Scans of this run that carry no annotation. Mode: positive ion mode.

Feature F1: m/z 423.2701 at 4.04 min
strong (>30%): 223.1050
medium (5-30%): 106.9596 107.9117 119.8927 140.1432 151.0733 237.2601 239.0999 291.1212 318.1157 363.1693 371.0287

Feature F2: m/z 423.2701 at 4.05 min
strong (>30%): 223.2617 239.2462 391.3017 405.4297 414.9401
medium (5-30%): 223.9436 291.2862 295.3237 305.2471 341.7216 342.3847 359.3285 360.4469 364.4056 365.4132 387.4275 393.4824 404.6851 406.4806
weak (<5%): 140.1224 169.1871 177.2248 178.8958 195.2431 270.0709 294.0760 339.7528 366.2031 376.7789 378.4356

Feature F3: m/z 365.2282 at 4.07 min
strong (>30%): 97.0650 104.8515 140.1433 181.8637 301.1519 307.1143 307.1505
medium (5-30%): 106.8692

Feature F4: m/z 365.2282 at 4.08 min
strong (>30%): 302.2715 307.2848 347.3507
medium (5-30%): 97.1175 125.1468 157.1393 169.1362 183.2322 233.2464 234.2472 251.2344 265.3241 276.2174 284.0499 305.3702 319.3654 320.3891 329.2929 335.2544 336.3961 348.4130 356.4031
weak (<5%): 124.1216 155.1434 170.0669 184.1486 216.0940 249.2064 268.3095 280.8309 289.3551 303.1553 333.3665

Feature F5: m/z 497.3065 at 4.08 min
strong (>30%): 151.0726 165.0882 195.0986
medium (5-30%): 163.0724 227.1247 239.1001 239.1246 271.1514
weak (<5%): 241.1398 281.1339

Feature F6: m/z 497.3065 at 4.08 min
strong (>30%): 465.4081
medium (5-30%): 195.2351 239.2550 271.3005 281.3221 315.3563 403.4366 421.3925 433.5164 437.4633 439.4373 479.5265 488.6546
weak (<5%): 165.2014 227.2232 241.2794 365.3909 423.4841

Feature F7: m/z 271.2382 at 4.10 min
strong (>30%): 156.1898 195.1843 253.2590
medium (5-30%): 113.0990 123.0913 137.1059 157.0133 171.1813 197.1563 239.2343 241.2339
weak (<5%): 138.1414 139.1562 195.9659 213.2626 225.2293

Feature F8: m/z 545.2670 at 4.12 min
strong (>30%): 239.0997 329.1563
medium (5-30%): 123.0415 137.0567 181.0832 183.0623 195.0982 197.0776 255.1197 281.1361 295.0919 299.1228 339.1765 457.2410
weak (<5%): 207.0751 209.0801 223.0950 267.1199 311.1830 383.2031 471.2630

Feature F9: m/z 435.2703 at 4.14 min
strong (>30%): 187.1588 361.2370 387.3919 401.3836 403.3634 417.3730
medium (5-30%): 123.1525 172.1439 195.2153 211.2698 213.1640 229.1823 243.1950 253.2804 255.2326 269.3057 271.3329 285.3529 287.2417 289.2246 303.3561 321.1332 322.9615 327.3172 329.3244 345.3147 347.2942 359.3499 372.3664 375.4437 377.4078 400.3051 418.4319 426.0855 427.0210 429.5125

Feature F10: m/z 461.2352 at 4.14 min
strong (>30%): 137.0571 181.0833 195.0989 255.1200 269.1356 461.2355
medium (5-30%): 123.0416 138.0651 139.0728 183.0626 197.0781 209.1146 237.1096 237.1458 239.1252 249.1068 253.1409 271.1513 313.1620 329.1580 329.1882 387.2023 401.2513 429.2122
weak (<5%): 152.0806 179.1036 193.1197 213.1093 295.1512 327.1775

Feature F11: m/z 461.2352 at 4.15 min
strong (>30%): 195.1403 255.1898 269.1855 329.2297 387.3094 401.3634
medium (5-30%): 123.0395 137.0785 181.1307 183.1840 187.1644 197.1402 209.2091 237.1608 239.2441 253.2546 271.2112 313.2651 327.2708 369.3919 427.4187 429.3601 443.4408 444.3620
weak (<5%): 193.1719 211.1693 213.2183 251.2451 267.2058 295.2729 309.2877 311.2106 329.8587 343.2971 386.3822 403.3543

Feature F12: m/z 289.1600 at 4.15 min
strong (>30%): 129.1694 136.8865 140.1437 145.9799 185.7942 229.1152 263.9368

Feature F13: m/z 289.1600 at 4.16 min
strong (>30%): 271.2870 272.2860
medium (5-30%): 141.1480 169.0749 185.0803 199.1547 214.2224 215.2368 228.2196 229.1955 231.0755 233.2420 254.3053 261.2512
weak (<5%): 192.1383 196.0423 275.3457

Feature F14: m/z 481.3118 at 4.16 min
strong (>30%): 157.1988 239.1987 265.1998 369.2422 387.2441 405.2800 423.3149 463.4872 464.4512 472.9720
medium (5-30%): 137.1600 139.1514 141.0949 154.9470 181.1622 187.1995 215.1673 227.2655 267.2316 293.2028 325.2556 329.3655 349.3441 353.3973 364.3780 371.4200 407.4655 418.4239 421.5028 424.4142 434.4521 437.4873 445.4632 448.2929 449.4258 471.9184

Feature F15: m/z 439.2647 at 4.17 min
strong (>30%): 375.3468 409.3773 421.4308
medium (5-30%): 138.1699 223.2624 239.1827 281.3266 293.3297 307.3844 363.3913 365.4217 376.2121 379.3106 381.3947 383.3307 386.1265 392.4732 395.4774 407.4291 408.3700 420.4670 422.4300
weak (<5%): 211.2240 215.2748 251.2021 279.3188 283.2964 337.3827 342.3381 364.4030 366.2687 377.3920 380.7179 393.4258

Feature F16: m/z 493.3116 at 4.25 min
strong (>30%): 187.1815 239.1511
medium (5-30%): 187.8899 213.1839 267.3171 271.3025 277.2357 301.3132 329.3193 345.3955 399.4376 405.4053 417.3659 419.3713 435.4120 461.3540 464.3022 475.4513 481.5142
weak (<5%): 195.2250 211.2568 223.1703 227.1826 255.2293 269.2099 287.2355 293.2517 311.3447 323.3123 361.3763 433.4727 449.9955 459.4443 463.4274 476.3010 484.4724

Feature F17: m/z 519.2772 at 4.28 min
strong (>30%): 195.2320 255.2451 313.3063 327.3013 387.3704 445.4054
medium (5-30%): 137.0455 181.1661 187.2202 197.1807 237.1836 239.2483 251.2351 267.2358 271.2197 295.2906 311.3466 371.3143 385.3520 427.3621 459.4499 461.4507 487.4339 501.5243 502.5316
weak (<5%): 179.2283 183.1411 269.2342 297.3230 309.2916 329.2950 355.1559 413.3392 485.5626

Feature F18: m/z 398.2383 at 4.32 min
strong (>30%): 363.2317 380.4225
medium (5-30%): 99.0157 140.1603 182.1791 267.2619 271.8458 279.3397 316.0091 325.3423 329.3098 338.3969 339.2163 353.3501 354.3971 366.1976 379.4273 381.4528
weak (<5%): 138.1501 155.1381 187.0116 212.2273 258.7584 323.3687 337.4008 345.3713 390.7712

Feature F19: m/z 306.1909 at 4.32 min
strong (>30%): 92.9112 97.0648 99.0440 133.8959 140.1425 156.8080 169.0856 212.9213 241.1438

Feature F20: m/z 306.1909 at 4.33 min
strong (>30%): 187.1555 215.2341 289.3038
medium (5-30%): 65.9035 125.1580 136.0852 167.2034 187.9055 200.8457 211.8650 231.0481 245.9886 250.2925 260.2323 264.2723
weak (<5%): 115.0098 177.1766

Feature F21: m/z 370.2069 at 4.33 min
strong (>30%): 353.3924
medium (5-30%): 89.0620 133.0605 177.2169 221.2321 265.2812 352.4214

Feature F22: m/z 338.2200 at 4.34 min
strong (>30%): 97.0644 119.9336 140.1435 149.0532 164.8531 171.8081 205.0845 280.1585 320.1815

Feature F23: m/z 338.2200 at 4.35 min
strong (>30%): 123.1358 320.3047 321.3340
medium (5-30%): 113.1500 115.1150 141.1840 155.0416 204.0258 250.2277 265.2506 278.2901 279.2767 281.2164 289.2835
weak (<5%): 139.1384 145.1357 149.1540 157.0973 165.0935 179.1803 185.2250 205.2113 236.1020 266.3195 322.1558

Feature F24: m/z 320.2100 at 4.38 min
strong (>30%): 113.0159 185.1638 285.1965 302.2476 303.2920
medium (5-30%): 123.0892 167.1830 203.2512 209.2451 245.2943 262.2569 267.3088 275.3384
weak (<5%): 278.2712 304.7046

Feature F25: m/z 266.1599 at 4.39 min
strong (>30%): 248.2391
medium (5-30%): 249.1970
weak (<5%): 152.1208 153.1385 224.1726 231.2844 249.8625

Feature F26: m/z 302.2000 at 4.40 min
strong (>30%): 239.1867 267.1806 284.3257 285.1648
medium (5-30%): 123.1626 125.1223 137.1208 161.1749 183.1984 203.1362 227.2009 257.1992
weak (<5%): 101.1069 121.0483 169.1942 221.1833 238.0602 258.1433 270.3142 279.3073

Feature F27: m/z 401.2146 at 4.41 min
strong (>30%): 181.1561 195.1745 253.2925 269.2732 313.3577 327.3403 383.4168
medium (5-30%): 123.0314 137.0769 181.8175 195.9986 211.1774 237.2958 239.2542 255.2765 267.3089 268.2912 271.2539 326.3954 328.2690 343.2882 353.3866 369.3839 384.4267
weak (<5%): 139.1452 179.1632 180.1743 193.1495 209.2389 213.1573 254.0406 270.0327 323.3560 340.3391 355.4207 382.4287

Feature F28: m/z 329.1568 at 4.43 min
strong (>30%): 137.0764 183.0875 197.1902 255.2115
medium (5-30%): 123.0322 139.1193 181.1826 195.1332 211.2233 239.2305 269.2408 311.3364
weak (<5%): 125.0477 138.0998 165.1369 199.2332 293.3098 297.2962 312.3227

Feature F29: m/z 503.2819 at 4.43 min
strong (>30%): 195.0989 253.1409 311.1826 429.2455 503.2835
medium (5-30%): 123.0416 133.0858 137.0573 139.0729 140.0807 179.1041 181.0834 197.1146 209.1149 239.1253 255.1201 297.1671 313.1622 369.2244 371.2038
weak (<5%): 90.0630 133.0495 134.0889 151.0730 169.0839 177.1119 183.0630 197.0784 221.1018 235.1302 251.1616 295.1881 325.1969 355.2067 383.2401 413.2124

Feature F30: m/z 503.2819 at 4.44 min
strong (>30%): 195.1384 253.2319 311.2728 369.3707 371.3381 429.3874 485.3668
medium (5-30%): 133.0789 137.0688 177.1311 179.2086 181.0890 187.2224 197.1557 209.2225 221.1572 235.1819 239.1652 255.2076 265.2058 295.2769 297.2922 307.2786 309.2869 313.2507 325.3136 353.2188 365.4245 383.3470 397.2363 398.3324 411.4330 443.3911 486.3978 494.9087
weak (<5%): 183.1285

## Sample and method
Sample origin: Homo sapiens
Mass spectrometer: LTQ Orbitrap Velos
Treatment: mock infection
Material: primary human airway epithelial cells
Time: 24 h
Method: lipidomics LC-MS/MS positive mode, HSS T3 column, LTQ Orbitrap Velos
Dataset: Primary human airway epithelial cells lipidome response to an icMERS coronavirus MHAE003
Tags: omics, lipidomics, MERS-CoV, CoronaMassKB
